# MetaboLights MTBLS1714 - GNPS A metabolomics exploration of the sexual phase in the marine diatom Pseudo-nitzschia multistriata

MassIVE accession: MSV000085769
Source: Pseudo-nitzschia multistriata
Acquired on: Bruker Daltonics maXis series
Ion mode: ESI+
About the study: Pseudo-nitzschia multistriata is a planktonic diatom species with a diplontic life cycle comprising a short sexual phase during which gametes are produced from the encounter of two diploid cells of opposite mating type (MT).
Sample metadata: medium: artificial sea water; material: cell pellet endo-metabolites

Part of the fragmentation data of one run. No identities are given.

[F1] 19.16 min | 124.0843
<productMz>83.0604 122.0968 124.0871</productMz>
<h>516 3879 10000</h>

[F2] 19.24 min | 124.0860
<productMz>122.0965 124.0871</productMz>
<h>3096 10000</h>

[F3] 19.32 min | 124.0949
<productMz>83.0603 106.0651 122.0963</productMz>
<h>1674 1153 10000</h>

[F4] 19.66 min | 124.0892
<productMz>83.0605 122.0964 124.0871</productMz>
<h>389 3733 10000</h>

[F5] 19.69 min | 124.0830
<productMz>83.0603 122.0961 124.0869</productMz>
<h>524 3425 10000</h>

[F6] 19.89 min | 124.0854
<productMz>82.0651 83.0603 106.0652 122.0965 124.0870</productMz>
<h>428 588 425 3579 10000</h>

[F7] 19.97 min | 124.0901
<productMz>83.0603 122.0964 124.0868</productMz>
<h>476 3142 10000</h>

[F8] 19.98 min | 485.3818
<productMz>485.3810</productMz>
<h>10000</h>

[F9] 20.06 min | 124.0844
<productMz>83.0600 122.0966 124.0870</productMz>
<h>464 2732 10000</h>

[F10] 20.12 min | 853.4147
<productMz>329.0278 783.4338 853.4148</productMz>
<h>400 506 10000</h>

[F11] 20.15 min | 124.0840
<productMz>83.0599 122.0966 124.0871</productMz>
<h>494 3782 10000</h>

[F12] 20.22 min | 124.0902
<productMz>83.0606 122.0966 124.0870</productMz>
<h>744 2852 10000</h>

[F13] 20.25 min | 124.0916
<productMz>83.0605 106.0645 122.0966</productMz>
<h>1673 1394 10000</h>

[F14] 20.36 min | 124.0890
<productMz>77.0385 83.0601 122.0962 124.0868</productMz>
<h>383 505 3723 10000</h>

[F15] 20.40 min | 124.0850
<productMz>82.0659 83.0603 106.0650 122.0966 124.0870</productMz>
<h>253 486 290 2742 10000</h>

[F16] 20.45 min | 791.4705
<productMz>91.0548 489.2450 563.4637 791.4695</productMz>
<h>353 637 357 10000</h>

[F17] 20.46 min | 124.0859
<productMz>83.0601 106.0654 122.0964 124.0869</productMz>
<h>573 306 3069 10000</h>

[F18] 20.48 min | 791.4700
<productMz>489.2464 563.4644 791.4698</productMz>
<h>855 348 10000</h>

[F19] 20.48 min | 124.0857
<productMz>83.0603 107.0732 122.0965 124.0871</productMz>
<h>545 284 3594 10000</h>

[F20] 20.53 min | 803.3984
<productMz>86.0966 125.0003 184.0737 803.3975</productMz>
<h>827 558 5132 10000</h>

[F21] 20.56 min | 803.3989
<productMz>124.9996 184.0737 270.9869 803.3976</productMz>
<h>549 3069 354 10000</h>

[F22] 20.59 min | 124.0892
<productMz>79.0545 82.0656 83.0606 122.0964 124.0872</productMz>
<h>358 386 831 3528 10000</h>

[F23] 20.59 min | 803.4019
<productMz>86.0962 125.0003 184.0733 226.9533 803.3978</productMz>
<h>580 785 4351 621 10000</h>

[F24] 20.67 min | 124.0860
<productMz>83.0605 106.0646 122.0965 124.0870</productMz>
<h>436 344 3530 10000</h>

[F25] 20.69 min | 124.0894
<productMz>79.0547 82.0651 83.0604 122.0967 124.0872</productMz>
<h>246 224 651 3123 10000</h>

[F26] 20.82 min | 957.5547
<productMz>655.3301 957.5544</productMz>
<h>394 10000</h>

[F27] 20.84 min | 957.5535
<productMz>85.0282 226.9520 655.3269 957.5538</productMz>
<h>234 223 245 10000</h>

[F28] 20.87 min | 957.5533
<productMz>226.9520 655.3315 957.5552</productMz>
<h>278 240 10000</h>

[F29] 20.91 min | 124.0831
<productMz>82.0649 83.0604 122.0964</productMz>
<h>895 1374 10000</h>

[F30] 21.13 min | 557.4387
<productMz>158.9652 216.9230 226.9509 557.4384</productMz>
<h>497 792 1048 10000</h>

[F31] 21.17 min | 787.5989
<productMz>90.9770 226.9510 787.5993</productMz>
<h>691 527 10000</h>

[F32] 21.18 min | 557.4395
<productMz>90.9763 216.9220 226.9512 557.4383</productMz>
<h>528 693 1161 10000</h>

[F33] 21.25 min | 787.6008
<productMz>90.9765 226.9520 787.5994</productMz>
<h>461 671 10000</h>

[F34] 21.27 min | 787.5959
<productMz>226.9530 787.5990</productMz>
<h>599 10000</h>

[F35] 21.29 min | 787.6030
<productMz>90.9773 242.9245 787.5994</productMz>
<h>432 516 10000</h>

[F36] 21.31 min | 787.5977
<productMz>90.9767 226.9513 785.5287 787.5985</productMz>
<h>515 606 397 10000</h>

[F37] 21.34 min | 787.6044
<productMz>90.9767 226.9507 787.5985</productMz>
<h>438 669 10000</h>

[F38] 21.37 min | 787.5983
<productMz>226.9528 787.6008</productMz>
<h>420 10000</h>

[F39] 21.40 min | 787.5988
<productMz>226.9525 787.6004</productMz>
<h>382 10000</h>

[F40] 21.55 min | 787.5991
<productMz>786.0310 787.5986</productMz>
<h>300 10000</h>

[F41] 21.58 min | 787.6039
<productMz>226.9515 785.5311 786.0377 787.6000</productMz>
<h>363 375 461 10000</h>

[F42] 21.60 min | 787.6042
<productMz>226.9518 785.5298 786.0296 787.6008</productMz>
<h>337 541 623 10000</h>

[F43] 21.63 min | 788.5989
<productMz>226.9513 786.0313 786.5287 788.6019</productMz>
<h>536 1091 755 10000</h>

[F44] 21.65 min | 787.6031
<productMz>226.9520 785.5302 786.0336 787.5999</productMz>
<h>251 856 1016 10000</h>

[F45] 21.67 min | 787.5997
<productMz>226.9520 785.5321 786.0336 787.6001</productMz>
<h>579 823 627 10000</h>

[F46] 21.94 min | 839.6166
<productMz>90.9768 226.9516 362.9270 430.9136 837.0665 837.5685 839.6149</productMz>
<h>1504 2181 1553 1500 580 522 10000</h>

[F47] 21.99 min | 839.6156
<productMz>90.9767 226.9520 362.9269 430.9135 837.0681 837.5662 839.6149</productMz>
<h>1575 2019 1515 959 919 499 10000</h>

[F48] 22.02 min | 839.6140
<productMz>90.9762 91.0540 226.9514 294.9397 362.9257 430.9129 537.3905 837.0639 839.6147</productMz>
<h>1101 458 1897 534 1400 1368 693 656 10000</h>

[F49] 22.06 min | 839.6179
<productMz>90.9772 226.9512 362.9258 430.9144 611.4051 839.6145</productMz>
<h>1276 1986 1164 1032 514 10000</h>

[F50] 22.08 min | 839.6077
<productMz>90.9765 91.0542 158.9638 226.9518 362.9263 430.9145 839.6148</productMz>
<h>1311 488 490 1962 1475 677 10000</h>

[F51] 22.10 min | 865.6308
<productMz>433.2381 459.2174 460.2256 593.2739 611.4056 865.6295</productMz>
<h>497 694 536 773 638 10000</h>

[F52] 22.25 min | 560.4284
<productMz>320.2201 560.4290</productMz>
<h>465 10000</h>

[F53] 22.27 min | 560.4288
<productMz>320.2202 560.4280</productMz>
<h>426 10000</h>

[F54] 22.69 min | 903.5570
<productMz>451.2122 465.2277 503.2435 537.2487 538.2548 625.2650 626.2682 885.5515 886.5548 903.5620</productMz>
<h>2649 3291 4492 2876 2155 7622 2886 3225 2128 10000</h>

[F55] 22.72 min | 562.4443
<productMz>320.2188 562.4440</productMz>
<h>412 10000</h>

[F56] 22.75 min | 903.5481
<productMz>420.2304 421.2374 451.2123 465.2277 503.2438 537.2491 625.2651 626.2682 885.5521 886.5546</productMz>
<h>2998 2953 4159 5029 6286 4182 10000 4065 4481 2894</h>

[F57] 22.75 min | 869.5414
<productMz>433.2386 445.2018 459.2181 460.2248 461.2318 487.2493 533.2547 592.2668 593.2756 594.2792</productMz>
<h>1880 2010 3928 5088 3777 2673 3044 1743 10000 3940</h>

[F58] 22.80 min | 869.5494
<productMz>459.2185 460.2249 461.2322 473.2336 487.2498 488.2531 591.2615 593.2760 594.2788 869.5579</productMz>
<h>2402 2686 1895 1675 4133 1639 1501 5308 2111 10000</h>

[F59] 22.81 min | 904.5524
<productMz>421.2380 451.2133 465.2288 503.2446 537.2502 538.2562 625.2662 626.2691 885.5538 886.5566</productMz>
<h>2825 3899 4702 6466 4126 3270 10000 4291 4497 3026</h>

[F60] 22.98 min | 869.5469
<productMz>445.2378 459.2183 459.2543 473.2332 474.2399 487.2498 488.2531 531.2396 591.2606 869.5583</productMz>
<h>1223 1138 1261 1744 1238 5508 2087 1337 2136 10000</h>
